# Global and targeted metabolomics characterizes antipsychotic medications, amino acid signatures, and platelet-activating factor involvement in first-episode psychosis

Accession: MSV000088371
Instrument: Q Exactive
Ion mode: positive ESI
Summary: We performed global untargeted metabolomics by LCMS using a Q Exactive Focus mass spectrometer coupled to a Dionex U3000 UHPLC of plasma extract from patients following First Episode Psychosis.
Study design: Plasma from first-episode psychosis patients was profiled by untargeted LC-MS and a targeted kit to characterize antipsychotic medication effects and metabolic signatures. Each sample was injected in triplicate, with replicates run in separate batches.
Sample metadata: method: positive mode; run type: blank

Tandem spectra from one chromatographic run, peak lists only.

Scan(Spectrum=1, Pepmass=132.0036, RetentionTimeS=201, peaks=[(125.961, 28), (122.019, 46), (113.964, 21), (108.958, 23), (99.003, 39), (97.007, 86), (93.037, 17), (90.948, 69), (90.903, 7), (88.022, 20), (72.937, 100), (71.929, 31), (56.965, 7), (55.935, 51)])

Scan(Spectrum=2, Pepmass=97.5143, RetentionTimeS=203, peaks=[(96.009, 14), (90.948, 39), (87.004, 37), (77.020, 3), (72.937, 84), (71.940, 3), (56.965, 100), (56.050, 3), (55.935, 84), (54.938, 3)])

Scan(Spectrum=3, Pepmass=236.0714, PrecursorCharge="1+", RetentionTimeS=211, peaks=[(236.072, 79), (231.995, 43), (161.915, 7), (119.044, 9), (95.961, 7), (91.995, 8), (82.014, 8), (73.991, 9), (56.965, 100), (55.935, 28)])

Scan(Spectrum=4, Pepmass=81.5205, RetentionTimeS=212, peaks=[(74.975, 2), (71.029, 7), (60.958, 5), (56.965, 100)])

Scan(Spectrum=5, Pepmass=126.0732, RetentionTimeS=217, peaks=[(126.073, 4), (120.981, 22), (102.970, 38), (93.037, 34), (84.960, 95), (79.021, 3), (75.026, 4), (71.952, 12), (56.965, 100)])

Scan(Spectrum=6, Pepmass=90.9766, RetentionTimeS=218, peaks=[(65.039, 3), (56.965, 100)])

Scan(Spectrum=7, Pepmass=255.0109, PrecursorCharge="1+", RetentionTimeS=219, peaks=[(255.011, 9), (251.009, 4), (250.006, 89), (232.928, 4), (231.995, 68), (214.090, 11), (158.027, 9), (141.001, 4), (95.049, 16), (84.960, 4), (73.991, 14), (56.965, 100), (51.023, 9), (50.015, 5)])

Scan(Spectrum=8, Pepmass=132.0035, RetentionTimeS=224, peaks=[(125.961, 32), (122.019, 57), (113.964, 22), (108.958, 18), (107.950, 16), (99.003, 35), (97.008, 100), (93.037, 16), (90.948, 85), (88.021, 19), (72.937, 98), (71.929, 29), (62.929, 27), (55.935, 54)])

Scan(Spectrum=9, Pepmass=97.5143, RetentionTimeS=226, peaks=[(96.009, 8), (90.948, 29), (87.004, 24), (72.937, 56), (71.940, 4), (70.942, 2), (56.965, 100), (56.943, 3), (55.935, 56), (54.938, 2)])

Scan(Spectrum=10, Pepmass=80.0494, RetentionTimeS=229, peaks=[(80.050, 6), (63.998, 3), (60.958, 4), (56.965, 100), (53.003, 4)])

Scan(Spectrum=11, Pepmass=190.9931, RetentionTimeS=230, peaks=[(169.039, 5), (167.977, 70), (166.982, 5), (139.982, 19), (117.966, 5), (116.966, 100), (91.922, 4), (76.996, 6), (75.000, 21), (63.942, 72), (62.929, 19), (56.965, 10), (53.002, 4), (51.023, 6)])

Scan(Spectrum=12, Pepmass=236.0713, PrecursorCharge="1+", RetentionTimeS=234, peaks=[(236.071, 69), (231.994, 54), (73.991, 11), (56.965, 100), (55.935, 11)])

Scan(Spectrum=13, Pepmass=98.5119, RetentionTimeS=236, peaks=[(90.948, 14), (87.004, 30), (77.047, 6), (72.937, 67), (57.935, 9), (56.965, 100), (55.935, 57)])

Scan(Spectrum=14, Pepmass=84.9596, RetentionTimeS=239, peaks=[(84.960, 25), (71.952, 15), (58.841, 3), (56.965, 100), (56.578, 3)])

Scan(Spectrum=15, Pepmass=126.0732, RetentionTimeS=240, peaks=[(126.073, 3), (120.981, 18), (102.970, 29), (93.037, 35), (84.960, 94), (79.021, 4), (75.026, 4), (71.952, 10), (56.965, 100)])

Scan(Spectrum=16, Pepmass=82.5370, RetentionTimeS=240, peaks=[(80.034, 6), (77.008, 4), (71.029, 13), (60.958, 5), (56.965, 100), (55.055, 3), (53.003, 3)])

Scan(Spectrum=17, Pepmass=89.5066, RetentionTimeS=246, peaks=[(87.004, 3), (72.937, 30), (56.965, 100), (55.935, 31)])

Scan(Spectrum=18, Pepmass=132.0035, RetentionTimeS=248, peaks=[(125.961, 24), (122.019, 58), (113.964, 20), (108.958, 23), (99.003, 36), (97.008, 88), (93.037, 15), (90.948, 74), (88.022, 17), (72.937, 100), (71.929, 26), (62.929, 19), (56.965, 19), (55.935, 57)])

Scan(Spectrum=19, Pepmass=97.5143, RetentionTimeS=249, peaks=[(96.009, 5), (90.948, 30), (87.004, 23), (72.937, 54), (71.940, 4), (56.965, 100), (55.935, 47)])

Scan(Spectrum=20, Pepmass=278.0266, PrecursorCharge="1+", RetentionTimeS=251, peaks=[(273.020, 7), (255.011, 16), (250.006, 85), (237.075, 8), (236.071, 33), (231.995, 56), (149.024, 6), (101.965, 4), (73.991, 5), (57.070, 3), (56.965, 100)])

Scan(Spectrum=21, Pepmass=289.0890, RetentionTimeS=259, peaks=[(289.089, 100), (270.157, 4), (220.935, 8), (90.977, 20), (84.960, 3), (65.087, 3), (56.965, 4)])

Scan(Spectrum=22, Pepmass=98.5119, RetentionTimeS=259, peaks=[(96.009, 7), (90.947, 13), (87.004, 40), (72.937, 60), (56.965, 100), (55.935, 49)])

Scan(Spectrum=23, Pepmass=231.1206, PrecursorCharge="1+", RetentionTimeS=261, peaks=[(231.120, 100), (158.028, 3), (148.900, 2), (95.049, 5), (84.960, 5), (56.965, 31), (51.023, 3)])

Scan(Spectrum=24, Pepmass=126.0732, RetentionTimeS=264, peaks=[(126.074, 4), (120.981, 18), (102.970, 32), (93.037, 41), (84.960, 98), (79.021, 4), (75.026, 4), (71.952, 10), (56.965, 100)])

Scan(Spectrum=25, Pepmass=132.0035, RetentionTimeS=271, peaks=[(125.961, 21), (122.019, 61), (113.964, 18), (108.958, 33), (99.003, 38), (97.008, 100), (93.037, 21), (90.948, 75), (88.021, 21), (72.937, 72), (71.929, 23), (62.929, 22), (56.965, 32), (55.935, 54)])

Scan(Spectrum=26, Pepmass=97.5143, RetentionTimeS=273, peaks=[(96.009, 4), (90.948, 28), (87.004, 25), (72.937, 52), (56.965, 100), (55.935, 39), (53.939, 2)])

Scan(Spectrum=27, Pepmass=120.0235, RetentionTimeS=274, peaks=[(120.024, 49), (97.008, 100), (96.052, 7), (95.049, 3), (93.037, 14), (91.054, 16), (78.997, 3), (65.039, 3), (57.045, 3), (56.965, 35), (52.027, 3), (51.023, 4), (50.016, 3)])

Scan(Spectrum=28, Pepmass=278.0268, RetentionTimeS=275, peaks=[(273.021, 4), (255.011, 7), (250.006, 71), (236.072, 42), (231.995, 56), (162.991, 3), (149.023, 7), (79.905, 3), (73.991, 5), (56.965, 100)])

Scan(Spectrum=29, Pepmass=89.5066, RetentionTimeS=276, peaks=[(87.004, 4), (79.018, 4), (72.937, 25), (57.935, 2), (56.965, 100), (55.935, 24)])

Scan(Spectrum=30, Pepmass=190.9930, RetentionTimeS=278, peaks=[(168.979, 5), (167.977, 65), (166.982, 6), (139.982, 24), (121.966, 4), (116.966, 100), (84.959, 4), (82.952, 3), (75.000, 16), (64.927, 3), (63.943, 63), (62.947, 4), (62.929, 4), (56.965, 15)])

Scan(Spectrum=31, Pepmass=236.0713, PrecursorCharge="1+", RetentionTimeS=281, peaks=[(236.072, 27), (231.995, 68), (221.769, 7), (149.873, 6), (89.103, 6), (73.991, 14), (72.937, 7), (57.070, 7), (56.965, 100), (55.935, 10)])

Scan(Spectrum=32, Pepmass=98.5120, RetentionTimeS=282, peaks=[(90.948, 10), (87.004, 13), (72.937, 31), (56.965, 100), (55.935, 43)])

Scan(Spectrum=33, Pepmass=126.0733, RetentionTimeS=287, peaks=[(126.073, 4), (120.981, 21), (102.970, 37), (93.037, 44), (84.960, 99), (79.021, 5), (75.026, 5), (71.952, 12), (56.965, 100)])

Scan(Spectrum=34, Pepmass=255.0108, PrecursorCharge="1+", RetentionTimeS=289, peaks=[(250.005, 70), (231.995, 55), (214.089, 18), (213.986, 4), (158.027, 25), (141.001, 12), (105.045, 4), (95.049, 36), (73.991, 13), (56.965, 100), (55.935, 8), (53.039, 5), (51.023, 26), (50.015, 7)])

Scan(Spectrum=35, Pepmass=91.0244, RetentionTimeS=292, peaks=[(79.018, 3), (57.935, 2), (56.965, 100)])

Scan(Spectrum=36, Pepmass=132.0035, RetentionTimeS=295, peaks=[(125.961, 14), (122.019, 53), (113.964, 15), (108.958, 19), (99.003, 35), (97.008, 100), (93.037, 24), (90.948, 53), (88.022, 14), (72.937, 84), (71.929, 18), (62.929, 13), (56.965, 27), (55.935, 44)])

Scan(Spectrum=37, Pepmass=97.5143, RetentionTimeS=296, peaks=[(96.009, 2), (90.948, 20), (87.004, 18), (72.937, 37), (56.965, 100), (55.935, 35)])

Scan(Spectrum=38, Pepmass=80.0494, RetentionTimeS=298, peaks=[(80.049, 10), (63.998, 7), (60.958, 2), (56.965, 100), (53.003, 11)])

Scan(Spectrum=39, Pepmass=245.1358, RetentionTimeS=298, peaks=[(245.136, 100), (236.887, 3), (236.198, 3), (218.051, 5), (115.839, 3), (79.868, 2), (56.965, 15)])

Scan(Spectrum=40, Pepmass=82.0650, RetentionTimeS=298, peaks=[(74.975, 3), (71.029, 7), (56.965, 100)])

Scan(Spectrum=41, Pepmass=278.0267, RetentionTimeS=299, peaks=[(273.022, 20), (255.011, 17), (250.006, 84), (237.075, 6), (236.071, 38), (232.997, 4), (231.995, 72), (213.984, 4), (149.024, 4), (84.960, 3), (73.991, 6), (72.935, 3), (57.071, 3), (56.965, 100)])

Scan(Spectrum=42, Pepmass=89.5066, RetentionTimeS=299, peaks=[(87.004, 10), (79.018, 3), (72.937, 21), (57.935, 2), (56.965, 100), (55.935, 28)])

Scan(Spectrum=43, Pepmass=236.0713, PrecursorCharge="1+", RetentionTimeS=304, peaks=[(236.071, 41), (231.995, 41), (213.923, 6), (74.975, 5), (73.991, 22), (56.965, 100), (55.935, 7)])

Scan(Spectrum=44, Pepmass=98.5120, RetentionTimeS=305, peaks=[(97.009, 4), (96.009, 5), (95.010, 4), (90.948, 23), (87.004, 17), (72.937, 35), (68.009, 3), (56.965, 100), (55.935, 26)])

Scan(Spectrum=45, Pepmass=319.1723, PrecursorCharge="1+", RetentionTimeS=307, peaks=[(319.173, 100), (255.013, 3), (250.004, 4), (206.867, 4), (150.114, 3), (56.965, 20)])

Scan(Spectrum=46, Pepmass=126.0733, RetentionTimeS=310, peaks=[(126.073, 5), (120.981, 15), (102.970, 34), (95.016, 2), (93.037, 52), (84.960, 100), (81.000, 2), (79.021, 6), (75.026, 6), (71.952, 10), (56.965, 94)])

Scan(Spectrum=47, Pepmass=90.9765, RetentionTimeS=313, peaks=[(88.023, 2), (79.018, 2), (56.965, 100)])

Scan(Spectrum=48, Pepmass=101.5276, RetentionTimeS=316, peaks=[(97.008, 21), (88.023, 19), (79.018, 15), (56.965, 100), (55.055, 5)])

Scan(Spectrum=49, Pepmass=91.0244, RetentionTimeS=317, peaks=[(88.023, 3), (79.018, 4), (65.039, 3), (56.965, 100)])

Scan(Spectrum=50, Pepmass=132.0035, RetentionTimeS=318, peaks=[(125.961, 19), (122.019, 62), (113.964, 12), (108.958, 17), (99.003, 44), (97.008, 100), (93.037, 26), (90.948, 69), (88.022, 13), (72.937, 62), (71.929, 18), (62.929, 20), (56.965, 39), (55.935, 43)])

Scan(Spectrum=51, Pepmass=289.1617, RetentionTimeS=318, peaks=[(289.162, 100), (269.987, 3), (220.934, 14), (201.805, 3), (154.203, 3), (141.003, 4), (90.977, 12), (60.026, 2), (56.965, 5), (53.982, 2)])

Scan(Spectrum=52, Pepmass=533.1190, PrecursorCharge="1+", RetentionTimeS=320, peaks=[(533.122, 28), (524.694, 3), (466.137, 12), (465.132, 100), (400.203, 2), (346.288, 2), (134.176, 2), (118.971, 2), (103.984, 3), (90.119, 2), (62.982, 11)])

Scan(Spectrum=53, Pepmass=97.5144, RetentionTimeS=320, peaks=[(96.009, 4), (90.948, 17), (87.004, 19), (72.937, 30), (56.965, 100), (55.935, 29)])

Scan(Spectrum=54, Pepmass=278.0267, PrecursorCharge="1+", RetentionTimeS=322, peaks=[(273.022, 10), (255.011, 18), (251.009, 6), (250.006, 89), (237.074, 7), (236.072, 39), (232.999, 5), (231.995, 77), (213.983, 5), (149.023, 6), (80.948, 5), (74.975, 6), (73.991, 5), (56.965, 100)])

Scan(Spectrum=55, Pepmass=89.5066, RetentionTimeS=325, peaks=[(87.004, 4), (72.937, 34), (60.958, 2), (56.965, 100), (55.935, 27)])

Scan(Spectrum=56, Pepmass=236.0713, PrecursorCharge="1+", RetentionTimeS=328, peaks=[(236.072, 44), (231.995, 70), (213.982, 7), (213.923, 7), (190.905, 5), (74.975, 6), (73.991, 18), (72.937, 5), (56.965, 100)])

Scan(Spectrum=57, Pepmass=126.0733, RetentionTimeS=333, peaks=[(126.073, 7), (120.981, 19), (111.047, 2), (102.970, 35), (95.016, 3), (94.036, 3), (93.037, 76), (84.960, 100), (79.021, 6), (75.026, 9), (71.952, 12), (56.965, 96)])

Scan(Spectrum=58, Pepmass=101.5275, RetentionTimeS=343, peaks=[(97.008, 15), (88.023, 21), (79.018, 15), (56.965, 100)])

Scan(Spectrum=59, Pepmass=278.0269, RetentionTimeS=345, peaks=[(273.022, 11), (268.018, 4), (255.011, 18), (251.009, 5), (250.006, 100), (237.075, 4), (236.071, 31), (232.999, 3), (231.995, 75), (213.985, 2), (149.024, 3), (101.932, 3), (73.991, 7), (56.965, 92)])

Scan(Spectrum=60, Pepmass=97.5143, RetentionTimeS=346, peaks=[(90.948, 13), (87.004, 12), (72.937, 24), (56.965, 100), (55.935, 23)])

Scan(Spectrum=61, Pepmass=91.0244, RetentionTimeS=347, peaks=[(88.023, 6), (79.018, 3), (56.965, 100)])

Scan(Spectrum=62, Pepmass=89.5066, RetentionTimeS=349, peaks=[(87.004, 10), (72.937, 30), (60.958, 2), (56.965, 100), (55.935, 35)])

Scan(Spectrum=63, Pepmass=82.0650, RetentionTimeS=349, peaks=[(71.029, 4), (56.965, 100)])

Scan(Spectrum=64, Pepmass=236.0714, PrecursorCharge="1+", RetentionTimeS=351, peaks=[(236.072, 32), (231.995, 51), (213.923, 7), (91.923, 6), (80.964, 3), (74.976, 4), (73.991, 18), (56.965, 100), (55.935, 7)])

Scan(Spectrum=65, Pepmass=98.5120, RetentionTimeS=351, peaks=[(90.948, 10), (87.004, 8), (72.937, 31), (56.965, 100), (55.935, 24)])

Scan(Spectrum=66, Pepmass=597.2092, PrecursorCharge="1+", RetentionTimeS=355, peaks=[(597.211, 100), (513.226, 2), (430.041, 2), (132.064, 2), (118.972, 14), (105.980, 2), (103.984, 4), (91.923, 2), (80.035, 2), (77.969, 2), (74.928, 2), (62.982, 9)])

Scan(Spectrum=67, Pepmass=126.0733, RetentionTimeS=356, peaks=[(126.073, 7), (120.981, 15), (102.970, 33), (95.016, 3), (94.036, 4), (93.037, 75), (84.960, 100), (79.021, 8), (75.026, 9), (71.952, 11), (56.965, 93)])

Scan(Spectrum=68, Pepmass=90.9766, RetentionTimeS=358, peaks=[(88.023, 3), (79.018, 3), (65.039, 3), (56.965, 100)])

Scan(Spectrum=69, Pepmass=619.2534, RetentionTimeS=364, peaks=[(619.253, 100), (455.667, 5), (452.375, 5), (355.899, 4), (91.924, 21), (71.004, 4)])

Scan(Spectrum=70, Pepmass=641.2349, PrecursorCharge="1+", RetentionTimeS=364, peaks=[(641.235, 100), (384.799, 6), (280.839, 6), (271.321, 6), (261.795, 5), (150.989, 6), (147.002, 5), (118.971, 19), (117.978, 5), (87.878, 5), (79.970, 5)])

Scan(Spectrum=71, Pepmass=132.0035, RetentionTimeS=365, peaks=[(125.961, 12), (122.019, 62), (113.964, 13), (108.958, 10), (99.003, 34), (97.008, 100), (93.037, 25), (90.948, 44), (88.022, 12), (72.937, 57), (71.929, 12), (62.929, 18), (56.965, 48), (55.935, 33)])

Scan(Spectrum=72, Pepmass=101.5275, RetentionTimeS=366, peaks=[(97.007, 15), (88.023, 16), (79.018, 14), (56.965, 100)])

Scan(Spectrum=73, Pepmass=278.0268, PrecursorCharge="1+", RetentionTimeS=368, peaks=[(273.022, 12), (255.011, 21), (251.008, 7), (250.006, 99), (237.075, 6), (236.072, 35), (232.997, 6), (231.995, 86), (213.984, 6), (149.023, 6), (92.002, 4), (74.975, 8), (73.991, 7), (56.965, 100)])

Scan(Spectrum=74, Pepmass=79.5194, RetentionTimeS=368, peaks=[(76.515, 8), (67.510, 12), (63.998, 9), (56.965, 100), (53.003, 10)])

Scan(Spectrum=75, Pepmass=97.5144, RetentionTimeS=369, peaks=[(96.009, 4), (90.948, 10), (87.004, 13), (72.937, 19), (56.965, 100), (55.935, 20)])

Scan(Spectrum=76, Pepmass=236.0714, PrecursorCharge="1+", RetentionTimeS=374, peaks=[(236.071, 38), (231.995, 54), (196.170, 7), (96.859, 5), (91.922, 7), (74.975, 5), (73.991, 7), (56.965, 100), (55.935, 5), (51.023, 5)])

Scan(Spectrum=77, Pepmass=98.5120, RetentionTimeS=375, peaks=[(90.948, 5), (87.004, 17), (72.937, 19), (61.038, 3), (56.965, 100), (55.935, 9)])

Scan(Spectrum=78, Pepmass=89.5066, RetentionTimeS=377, peaks=[(87.004, 9), (79.018, 9), (72.937, 31), (56.965, 100), (55.935, 38)])

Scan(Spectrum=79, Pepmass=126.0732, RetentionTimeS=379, peaks=[(126.073, 7), (120.981, 13), (102.970, 33), (94.036, 4), (93.037, 87), (84.960, 100), (81.000, 3), (79.021, 7), (75.026, 11), (71.952, 13), (56.965, 92)])

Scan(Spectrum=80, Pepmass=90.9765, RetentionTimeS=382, peaks=[(79.018, 3), (56.965, 100)])

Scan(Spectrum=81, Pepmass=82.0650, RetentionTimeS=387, peaks=[(80.034, 2), (74.975, 2), (71.029, 4), (56.965, 100)])

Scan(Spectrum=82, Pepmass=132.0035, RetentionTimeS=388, peaks=[(125.961, 19), (122.019, 81), (113.964, 15), (108.958, 8), (99.003, 33), (97.008, 100), (93.036, 34), (90.948, 50), (90.903, 8), (88.021, 18), (72.937, 59), (62.929, 28), (56.965, 82), (55.935, 43)])

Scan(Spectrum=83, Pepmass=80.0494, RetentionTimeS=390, peaks=[(80.049, 20), (63.998, 9), (56.965, 100), (53.039, 2), (53.003, 21)])

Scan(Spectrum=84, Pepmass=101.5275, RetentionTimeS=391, peaks=[(97.008, 11), (88.023, 18), (79.018, 13), (56.965, 100)])

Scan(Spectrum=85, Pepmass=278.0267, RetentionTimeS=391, peaks=[(273.022, 12), (255.011, 19), (254.083, 2), (251.008, 3), (250.006, 86), (237.075, 4), (236.072, 26), (232.998, 3), (231.995, 66), (149.023, 3), (91.924, 3), (74.975, 3), (73.991, 10), (56.965, 100)])

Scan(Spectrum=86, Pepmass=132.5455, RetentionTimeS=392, peaks=[(122.019, 76), (113.964, 7), (108.958, 6), (99.003, 41), (97.008, 100), (93.037, 16), (90.948, 25), (90.903, 13), (88.022, 31), (72.998, 6), (72.937, 47), (62.929, 20), (56.965, 70), (55.935, 21)])

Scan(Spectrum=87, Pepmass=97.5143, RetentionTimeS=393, peaks=[(90.948, 13), (87.004, 13), (72.937, 24), (56.965, 100), (55.935, 21)])

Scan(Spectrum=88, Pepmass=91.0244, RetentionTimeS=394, peaks=[(79.018, 3), (56.965, 100)])

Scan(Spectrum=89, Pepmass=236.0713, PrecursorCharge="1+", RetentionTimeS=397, peaks=[(236.072, 32), (231.995, 52), (226.002, 4), (213.923, 5), (183.029, 3), (115.918, 3), (74.975, 4), (73.991, 8), (56.965, 100), (55.935, 5)])

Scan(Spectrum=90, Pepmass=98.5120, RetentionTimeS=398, peaks=[(90.948, 13), (87.004, 10), (76.988, 5), (72.937, 32), (56.965, 100), (55.935, 22)])

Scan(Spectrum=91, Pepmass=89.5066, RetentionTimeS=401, peaks=[(87.004, 5), (79.018, 3), (72.937, 27), (71.940, 3), (56.965, 100), (55.935, 27)])
